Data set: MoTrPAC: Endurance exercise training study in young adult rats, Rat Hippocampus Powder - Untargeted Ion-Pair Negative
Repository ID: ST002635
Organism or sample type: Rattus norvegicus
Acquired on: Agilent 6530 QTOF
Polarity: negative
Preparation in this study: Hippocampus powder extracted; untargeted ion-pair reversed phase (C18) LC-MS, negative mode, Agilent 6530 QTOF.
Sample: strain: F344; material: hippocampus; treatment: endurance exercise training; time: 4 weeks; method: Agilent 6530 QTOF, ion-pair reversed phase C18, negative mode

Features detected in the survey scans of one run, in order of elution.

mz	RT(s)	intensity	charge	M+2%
1029.115	438	3.0e3	1	-
1023.106	438	2.2e3	1	-
1127.092	438	2.2e3	1	-
358.946	438	1.9e3	-	-
566.106	438	1.5e3	-	-
982.033	438	1.4e3	-	-
604.056	439	3.7e3	-	-
519.052	439	3.3e3	-	-
1105.107	439	2.5e3	1	27
629.130	439	1.8e3	-	-
1064.068	439	1.4e3	-	-
1083.124	439	1.3e3	-	-
960.079	439	1.3e3	1	-
404.047	440	1.5e3	-	-
988.163	440	1.4e3	-	-
420.019	440	1.4e3	-	-
1042.084	440	1.1e3	-	-
639.026	440	1.1e3	-	-
927.108	440	1.1e3	-	-
966.095	441	2.0e3	-	-
502.016	441	1.4e3	-	-
1037.933	441	1.4e3	-	-
667.078	442	1.9e3	-	-
173.010	442	1.8e3	-	-
426.032	442	1.6e3	-	-
522.971	442	1.2e3	-	-
217.003	443	1.3e3	-	-
423.001	445	1.9e3	-	-
498.985	445	1.3e3	-	-
527.012	445	1.3e3	-	-
587.003	445	1.2e3	-	-
628.982	445	1.2e3	-	-
700.118	446	1.6e3	-	-
552.064	448	2.5e3	-	-
914.103	448	1.2e3	-	-
616.971	448	1.1e3	-	-
733.003	449	1.9e3	-	-
481.009	450	4.1e3	-	-
459.030	450	2.8e3	-	-
103.004	450	2.5e3	-	-
